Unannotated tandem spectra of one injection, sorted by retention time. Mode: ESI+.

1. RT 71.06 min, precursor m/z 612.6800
591.9662|5 593.9760|100 594.9536|7

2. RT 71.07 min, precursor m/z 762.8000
113.0959|5 175.0849|4 184.0727|100 185.0759|16 186.0763|5
193.0005|3 232.7802|3 351.3243|4 460.9760|4 558.8456|4
633.3999|3 652.1865|3 688.7872|3 736.2318|4

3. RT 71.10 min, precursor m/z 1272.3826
608.9571|54 609.9651|43 665.0155|96 665.9878|100 666.8341|4

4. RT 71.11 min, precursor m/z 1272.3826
296.3308|10 338.3766|10 352.3927|30 356.3876|53 590.6592|6
608.6684|100 646.7207|5 664.7308|90

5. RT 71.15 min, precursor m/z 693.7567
328.6542|8 606.9076|7 608.9766|27 623.9139|11 633.9713|10
635.8890|12 637.9271|9 647.0773|19 647.9084|7 658.8742|8
675.1488|41 675.9657|75 676.8885|100 677.7437|10

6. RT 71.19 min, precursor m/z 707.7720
577.9515|10 608.8954|9 619.0157|9 619.9449|16 622.9344|29
623.9953|10 647.0391|10 648.0287|24 652.0122|18 663.2844|14
673.0050|28 689.0938|74 690.0142|100 691.0134|97

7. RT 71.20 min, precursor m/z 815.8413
184.1606|23 559.6713|15 573.6996|5 608.9406|6 609.9359|20
756.0811|7 758.0739|13 759.9825|34 772.1254|7 780.0979|14
783.9238|7 798.0367|100 799.2506|7 799.8854|9

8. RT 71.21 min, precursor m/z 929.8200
603.7410|12 604.7262|25 605.7545|26 606.7504|14 628.7504|24
629.7647|37 630.7500|29 631.8286|12 632.8582|7 894.1532|9
895.0845|11 911.1891|13 912.1140|83 913.0681|100

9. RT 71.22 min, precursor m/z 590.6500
591.0952|100

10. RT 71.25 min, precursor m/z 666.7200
274.7162|7 311.2901|10 328.3555|8 338.3772|7 339.3827|13
352.3927|27 353.3953|21 354.4033|9 356.3885|60 357.3912|100
358.3958|31 426.4888|6 608.6601|9 648.7247|9

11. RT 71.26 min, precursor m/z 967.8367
95.0856|47 97.1012|37 109.1011|100 123.1164|64 137.1331|49
309.3477|34 346.3327|34 473.5399|40 508.1703|34 605.8909|34
667.2651|37 745.6383|36 820.4844|34 949.9825|87

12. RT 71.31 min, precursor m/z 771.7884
365.4283|5 477.6676|6 491.6696|6 505.7160|5 603.8614|6
631.8668|5 655.9022|5 669.9315|6 687.9709|6 714.0028|6
715.9465|7 736.0461|10 753.0548|8 754.0507|100

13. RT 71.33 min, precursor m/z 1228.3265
608.9075|100 620.9036|98 622.9291|7 624.8144|25 625.7850|17
641.7326|11 652.9153|19 653.8779|10 666.7397|13 667.8715|11
890.1147|8 1168.5715|12 1210.5182|28 1211.5677|7

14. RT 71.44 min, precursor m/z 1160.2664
296.3302|7 552.6064|88 553.6094|86 580.6384|7 581.6381|7
608.6685|90 609.6720|100

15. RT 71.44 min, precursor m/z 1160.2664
552.8060|84 553.7934|74 580.8180|6 581.8371|7 608.8499|96
609.8362|100 610.6577|3

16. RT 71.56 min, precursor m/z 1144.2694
411.4468|31 769.0905|30 778.1011|32 789.1289|25 818.2872|27
876.1947|31 891.9617|66 939.3582|28 968.3840|39 998.1875|42
1088.2992|25 1100.3667|39 1126.4673|100 1128.2328|26

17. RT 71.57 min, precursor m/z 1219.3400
264.7716|2 296.3300|7 297.3347|10 352.3927|8 353.3947|12
591.6612|5 592.6645|4 608.6690|32 609.6721|99 610.6756|100
611.6801|31 638.9757|3 668.2339|2 902.7889|2

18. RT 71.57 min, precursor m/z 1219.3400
608.9507|34 609.9320|96 610.9156|100 611.9089|34

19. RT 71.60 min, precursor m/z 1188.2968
206.0167|2 296.3297|3 351.2709|2 352.3941|4 580.6382|99
581.6410|92 590.6592|3 608.6686|95 609.6724|100 610.6663|3
889.2184|3 1034.8073|3 1041.3102|2 1184.1411|3

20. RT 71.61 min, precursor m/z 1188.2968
580.8870|87 581.8850|86 582.9816|3 608.9138|97 609.9235|100
610.7006|4

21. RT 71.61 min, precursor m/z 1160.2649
296.3299|27 300.3242|3 352.3917|11 534.5924|6 552.6059|100
580.6364|8 590.6597|6 608.6678|94

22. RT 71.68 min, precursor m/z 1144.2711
524.6998|9 538.8757|60 552.8751|8 594.9104|14 608.9485|100
622.9919|19 892.6770|8 893.8816|9 894.9822|7 987.0233|7
1014.2468|7 1068.5240|7 1086.3824|16 1128.4419|39

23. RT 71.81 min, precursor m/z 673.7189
151.1635|8 463.6757|8 477.7696|8 505.7266|6 519.7770|11
533.8859|11 547.8146|10 561.8215|10 575.7798|8 589.9111|8
603.9636|8 617.9273|7 655.9430|100 656.8738|9

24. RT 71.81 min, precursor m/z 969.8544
95.0851|95 97.1009|62 109.1006|77 123.1168|83 137.1314|30
151.1461|33 177.1613|36 182.9059|32 244.9415|31 293.0235|33
525.9156|31 550.7526|31 950.9611|45 951.9940|100

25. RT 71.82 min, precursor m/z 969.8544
649.9139|7 650.8832|8 668.8142|5 909.2548|5 910.2046|16
912.3291|8 914.2457|6 924.3105|9 933.2924|7 934.2689|14
938.2156|6 951.2141|43 952.2756|100 953.0763|18

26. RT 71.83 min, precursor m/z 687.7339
421.7105|13 435.7492|11 449.7076|11 477.8050|11 491.7687|12
505.7490|15 519.8387|14 547.8981|11 561.8201|16 603.9191|12
617.9256|14 631.9183|14 669.1017|11 669.9918|100

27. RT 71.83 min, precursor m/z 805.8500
537.8044|11 539.8356|7 551.8709|7 553.7367|9 561.8525|7
732.6598|7 747.9833|10 749.8821|17 771.1006|46 773.7227|7
776.1470|8 787.2058|14 788.1162|100 789.0614|63

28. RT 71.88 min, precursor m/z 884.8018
561.7306|6 600.7976|6 601.7400|100 603.8633|11 627.8268|9
824.3113|4 825.0713|6 826.1018|4 828.0525|27 829.0676|26
853.1322|4 866.2020|21 867.2356|46 868.0687|32

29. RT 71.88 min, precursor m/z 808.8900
535.7822|4 563.7518|3 749.8282|8 752.9362|4 753.8606|22
760.1189|3 773.1229|8 774.1133|14 791.0492|100 792.1014|10

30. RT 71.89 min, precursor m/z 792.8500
510.8259|6 524.7300|12 535.7480|12 536.7585|33 563.8029|13
564.7759|28 607.8823|8 719.1731|10 737.1154|11 740.1826|8
757.0614|18 758.0842|100 775.0016|56 776.0643|53

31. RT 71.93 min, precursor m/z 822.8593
523.7914|32 549.7388|29 551.6429|32 577.8049|35 735.0488|18
758.1715|17 760.1418|18 767.0951|49 770.1752|31 774.0879|17
788.1677|29 804.3190|29 805.0833|100 806.0403|36

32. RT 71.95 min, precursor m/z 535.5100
296.3304|100

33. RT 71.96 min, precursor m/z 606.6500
588.8562|100 589.7785|12

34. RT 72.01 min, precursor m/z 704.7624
285.2704|4 563.8337|5 579.6475|5 646.8629|6 649.0574|4
659.1256|4 669.0544|7 670.0091|11 674.9931|5 685.9819|19
687.0065|79 687.9793|100 688.9229|5 690.0178|5

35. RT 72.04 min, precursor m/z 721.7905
157.1008|18 184.0729|5 216.2314|19 244.2629|11 272.2940|18
296.3305|9 300.3252|45 301.3285|10 328.3561|7 338.3775|6
356.3876|29 357.3912|10 702.7892|7 721.7985|100

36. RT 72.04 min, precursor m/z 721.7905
595.5901|12 662.0073|13 663.7876|10 703.1008|81 703.9875|100
705.0098|96 705.8671|12

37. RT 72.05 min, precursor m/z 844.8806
588.8044|6 589.7972|7 591.1245|6 591.8817|5 608.8743|23
609.8796|100 660.8383|12 786.2782|6 790.0066|14 810.1782|11
811.2152|6 827.3688|7 828.1235|59 829.1237|27

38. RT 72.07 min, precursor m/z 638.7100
324.6754|8 325.6709|9 352.7015|8 353.7520|11 620.1476|100

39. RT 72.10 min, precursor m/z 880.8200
551.6648|5 552.6831|17 553.7006|12 577.7189|24 578.7241|77
579.7218|100 580.7324|63 581.7224|63 605.7651|19 606.7521|76
607.7502|84 635.8188|5 863.0868|7 864.0105|21

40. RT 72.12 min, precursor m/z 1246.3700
352.3915|3 353.3963|2 608.6685|50 609.6722|95 610.6758|43
619.6959|2 636.6997|46 637.7039|100 638.7069|51

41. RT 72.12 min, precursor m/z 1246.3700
608.9279|53 609.9011|90 610.8613|39 611.4757|2 636.9633|49
637.9389|100 638.9054|46 639.7310|2

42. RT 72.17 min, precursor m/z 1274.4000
324.3614|2 619.6937|2 636.7000|48 637.7040|100 638.7070|53

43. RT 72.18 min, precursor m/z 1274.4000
637.0542|62 637.9807|100 638.9060|40 639.8948|2

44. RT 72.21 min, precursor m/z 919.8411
591.7498|17 592.8106|23 603.8372|7 605.7620|8 619.9722|15
620.8226|23 632.7573|15 663.9250|11 807.8491|7 863.9797|100
885.2632|11 901.3909|31 902.2007|54 903.2288|39

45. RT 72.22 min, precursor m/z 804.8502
356.7346|3 479.9399|4 510.8383|6 520.8602|5 538.8811|6
692.1587|20 731.1161|4 732.0510|3 749.0386|5 769.9187|36
773.1143|5 775.1239|4 787.0896|100 788.1791|67

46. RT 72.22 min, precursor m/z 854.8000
551.7078|20 552.6835|64 553.6842|66 554.3475|2 579.7286|24
580.7261|86 581.7037|100 582.6453|2 608.7723|6 609.7770|8
836.1187|4 837.0605|7

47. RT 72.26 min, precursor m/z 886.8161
563.8363|10 587.7195|11 600.8054|7 601.7800|11 602.6858|8
603.7706|11 615.8491|6 628.8112|9 629.7423|12 830.0796|100
831.0665|100 868.2281|16 869.2061|46 870.0721|56

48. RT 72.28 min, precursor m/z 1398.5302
506.5647|10 507.5672|14 508.5702|4 534.5958|3 535.5997|7
636.6978|6 637.7049|13 638.7070|6 744.8202|3 745.8398|6
762.8410|41 763.8431|100 764.8469|56 1297.6740|4

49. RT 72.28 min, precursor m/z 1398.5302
636.9251|4 637.9432|7 639.0172|2 763.1608|56 764.1406|100
765.0868|44 765.7927|3

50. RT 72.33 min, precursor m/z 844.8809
588.7917|5 593.3071|4 608.8821|100 659.8735|13 702.0833|3
787.0735|3 788.0397|4 789.0632|32 809.0720|5 810.1122|12
813.1267|6 826.5084|7 827.1351|60 828.1216|37

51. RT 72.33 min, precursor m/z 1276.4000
324.3615|8 325.3653|10 326.3669|3 352.3940|7 353.3964|11
354.3987|6 619.6913|4 620.6967|7 636.6965|15 637.7031|65
638.7070|100 639.7101|63 640.7122|17 1268.3497|5

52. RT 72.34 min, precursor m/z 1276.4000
637.0367|18 637.9329|63 638.9479|100 639.9199|64 640.9270|16

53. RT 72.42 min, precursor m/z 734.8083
169.1564|2 717.0344|23 717.9642|100

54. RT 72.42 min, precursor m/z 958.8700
605.7700|13 606.7538|19 607.7829|13 630.8057|11 631.8278|15
632.8442|15 656.8178|24 657.8437|33 658.8348|37 659.8257|32
660.8166|13 924.1379|14 941.1897|54 942.1575|100

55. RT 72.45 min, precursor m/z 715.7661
421.6514|9 477.7471|10 505.7124|11 519.7033|10 547.7623|10
561.8225|11 589.9315|8 603.7621|8 617.9442|9 631.9601|10
645.9768|10 697.0654|11 697.9641|100 698.9072|8

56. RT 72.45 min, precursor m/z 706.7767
184.0469|9 357.4426|16 552.7147|6 636.0629|10 646.9017|8
661.0922|6 663.9763|9 688.0697|12 689.0175|100 689.9801|75

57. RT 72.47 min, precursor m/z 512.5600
95.9315|4 165.1224|4 249.1617|4 303.7607|5 356.3892|12
357.3911|84 358.3940|100 391.4311|4 449.0228|4 494.5287|3

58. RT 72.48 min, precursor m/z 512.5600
340.3932|3 359.3104|100 360.4432|2 452.5212|3 494.6760|5
495.6960|7

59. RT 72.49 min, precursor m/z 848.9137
548.8787|9 549.8096|27 575.8333|7 576.9077|6 577.7870|23
790.8779|11 793.1864|9 794.0868|8 796.1562|19 813.1337|6
814.1379|62 817.0388|6 831.2145|93 832.1433|100

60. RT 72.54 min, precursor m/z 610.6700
353.6754|13 591.9808|100 592.9398|16

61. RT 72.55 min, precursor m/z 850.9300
551.6693|4 577.8171|10 795.1758|2 795.9722|8 815.2368|11
816.1541|10 832.3503|5 833.1547|100 834.1219|7

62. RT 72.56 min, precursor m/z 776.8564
282.3150|2 296.3304|3 464.5182|4 492.5490|4 506.5650|3
520.5802|27 521.5826|2 524.5753|3 534.5961|11 548.6116|3
562.6273|3 590.6590|2 758.8468|13 776.8569|100

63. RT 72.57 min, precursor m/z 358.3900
136.9903|24 167.1716|20 201.0185|59 217.0878|27 238.2951|91
259.1796|32 269.0103|35 287.1165|39 299.3427|63 301.2261|25
310.3430|22 313.2731|100 321.0163|46 325.7512|25

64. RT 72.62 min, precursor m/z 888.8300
576.9464|10 589.7731|75 603.9163|19 615.9506|10 630.9484|15
631.8197|12 829.0654|9 831.1980|13 832.1422|12 833.0848|10
853.1454|11 870.3735|27 871.1942|100 872.1873|87

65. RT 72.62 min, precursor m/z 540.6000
93.1137|7 133.0871|6 255.1633|7 260.8802|6 300.3253|49
301.3285|100 302.3313|57 318.9040|6 339.3759|11 340.3857|11
357.3589|6 480.8655|12 489.6649|6 540.6055|66

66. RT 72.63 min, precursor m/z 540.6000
303.2790|77 304.0346|9 367.6606|37 386.6968|19 409.7104|12
451.8031|15 482.5369|12 484.5359|10 493.8868|11 507.2514|24
521.9572|38 522.6662|70 523.3774|100 524.2108|13

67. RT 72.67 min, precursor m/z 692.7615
631.9243|5 660.9730|45 675.0052|100 675.9791|68

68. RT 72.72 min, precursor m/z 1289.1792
680.7677|20 681.9230|13 702.9375|24 742.0190|15 952.3815|18
1142.3672|14 1187.6034|21 1188.4896|13 1216.7008|16 1230.5366|24
1232.6475|29 1271.9838|37 1272.6512|100 1273.5735|13

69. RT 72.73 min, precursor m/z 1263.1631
543.9396|10 652.7665|36 678.7859|11 702.8551|10 714.9013|32
838.4761|12 925.2969|16 1151.5576|10 1205.6012|10 1218.7258|13
1220.0667|15 1244.7646|15 1245.6129|100 1246.5762|10

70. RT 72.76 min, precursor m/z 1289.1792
638.1079|100 638.9591|35 651.9498|61 652.9276|41 678.9688|32
685.0320|30 702.8294|52 706.8748|30 726.8434|26 1023.4136|28
1187.4084|27 1229.4468|70 1270.6892|27 1271.5900|91

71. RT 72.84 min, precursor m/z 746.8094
184.1690|12 338.6635|5 564.9439|100 605.7931|37 649.0905|4
686.9006|4 688.8429|6 691.0156|4 711.1436|11 712.0712|6
728.3114|6 729.0933|71 730.0334|94 730.7183|7

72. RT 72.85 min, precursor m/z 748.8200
380.4182|12 566.8833|7 714.0266|5 730.9758|100 731.9764|86

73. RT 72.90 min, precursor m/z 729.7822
407.7061|7 491.7206|8 575.8580|8 589.9389|8 603.9406|7
617.9686|8 631.9409|7 645.9380|10 659.9805|10 674.0450|10
703.0657|10 711.0471|10 712.0277|100 712.8756|12

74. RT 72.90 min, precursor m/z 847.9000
95.0852|84 97.1012|46 109.1003|56 155.1163|62 184.0728|74
189.8909|42 191.9962|37 217.1215|47 436.1505|35 547.5514|44
663.8215|38 753.7383|36 792.8569|42 829.8923|100

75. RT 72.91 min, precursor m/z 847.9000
492.7573|6 510.8611|6 511.7510|6 547.7736|6 548.7996|13
662.8939|7 733.9976|6 735.0431|7 787.7871|10 795.1357|6
813.1180|34 829.3440|15 830.1786|69 831.1407|100

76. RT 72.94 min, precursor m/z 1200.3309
638.8099|43 639.8689|40 667.7754|14 1010.3030|10 1050.5698|11
1084.4814|14 1112.3971|15 1139.9207|11 1140.6405|39 1142.3724|14
1144.6213|21 1154.4838|13 1182.6102|100 1183.5270|17

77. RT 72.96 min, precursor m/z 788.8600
184.1284|19 520.7933|9 552.8376|17 603.8101|10 690.9973|26
705.0171|9 731.0834|14 732.0629|12 733.0103|10 745.9141|9
754.0792|25 770.0707|32 771.1134|100 772.0817|77

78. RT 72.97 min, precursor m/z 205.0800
69.0992|6 81.1133|14 93.1033|2 95.1252|10 105.1004|14
109.1136|21 119.1238|2 147.0194|5 148.0366|4 149.1037|84
163.1671|100 164.2068|8 168.8474|2 175.1719|8

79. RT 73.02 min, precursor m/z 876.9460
575.7171|12 576.8075|13 577.7368|60 578.7910|5 603.6829|33
605.8985|6 821.1349|7 824.1772|15 841.2021|12 842.1478|100
843.0933|5 858.2578|13 859.1982|77 860.1255|59

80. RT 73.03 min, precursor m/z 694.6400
338.3759|15 339.3797|17 352.3919|10 353.3960|12 356.3879|100
357.3909|97 358.3932|16 675.7554|15

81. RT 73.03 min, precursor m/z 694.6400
608.9057|13 636.6002|11 663.0321|10 675.9913|100 676.9085|80
677.9384|42

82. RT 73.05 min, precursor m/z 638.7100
620.0173|100 620.9765|14

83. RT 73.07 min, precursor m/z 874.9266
519.7378|5 550.7419|5 575.8051|12 637.9355|6 638.9294|14
801.1464|7 819.1353|3 822.1296|10 839.3779|7 840.1716|100
841.2307|5 856.3354|12 857.2274|44 858.1677|29

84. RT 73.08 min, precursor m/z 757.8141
503.3568|8 505.7311|8 519.7885|10 547.8553|10 561.9576|11
575.8656|10 589.8949|11 603.8843|12 631.9956|11 645.9682|12
660.0029|9 673.9829|11 702.0184|7 740.0396|100

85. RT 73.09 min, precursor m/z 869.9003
435.4342|4 631.9542|4 782.1666|6 796.2206|4 800.1753|4
810.1484|7 812.0529|13 814.1113|6 824.1495|5 828.2056|5
834.2488|10 851.2788|8 852.1998|100 853.0896|8

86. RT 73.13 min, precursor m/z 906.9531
605.7379|47 606.7575|20 607.7943|37 633.8986|22 635.8142|23
664.0292|15 838.2255|13 842.2271|25 847.3625|10 854.1965|19
872.2543|24 888.3379|31 889.2074|100 890.1482|35

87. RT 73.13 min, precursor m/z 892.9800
95.0859|85 97.1009|100 109.1008|65 123.1167|91 125.0953|77
143.1065|100 214.0500|62 253.2995|66 312.9474|61 392.8051|82
492.8825|62 520.4910|59 596.6739|62 696.3768|62

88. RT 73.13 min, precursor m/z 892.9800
591.7972|3 836.9984|3 838.0734|8 844.2955|2 857.2865|9
858.1632|11 874.1649|6 875.2284|100 876.1465|6

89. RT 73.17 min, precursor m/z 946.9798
577.7782|15 578.7579|22 645.8336|16 646.8687|35 647.8424|40
648.8528|100 664.9484|28 674.8672|29 676.9418|32 885.2556|29
892.1494|34 929.4497|24 930.3059|44 931.1791|49

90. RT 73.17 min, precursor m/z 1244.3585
296.3318|4 352.3912|6 452.0303|2 580.6379|37 581.6406|33
594.1674|2 608.6680|100 609.6718|95 618.6799|2 636.6995|96
637.7037|96 664.7300|32 665.7345|37 1159.9197|3

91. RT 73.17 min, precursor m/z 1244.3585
580.8556|32 581.8433|29 608.8964|86 609.9003|81 610.7695|2
636.9534|96 637.9256|100 638.6328|3 664.9764|41 665.9858|42
1227.5997|2

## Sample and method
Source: Homo sapiens
Mass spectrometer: LTQ Orbitrap Velos
Preparation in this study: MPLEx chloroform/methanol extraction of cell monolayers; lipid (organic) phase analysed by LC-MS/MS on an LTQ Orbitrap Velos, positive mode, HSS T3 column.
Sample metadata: material: primary human airway epithelial cells; treatment: icMERS-CoV infection; time: 12 h; method: lipidomics LC-MS/MS positive mode, HSS T3 column, LTQ Orbitrap Velos
Title: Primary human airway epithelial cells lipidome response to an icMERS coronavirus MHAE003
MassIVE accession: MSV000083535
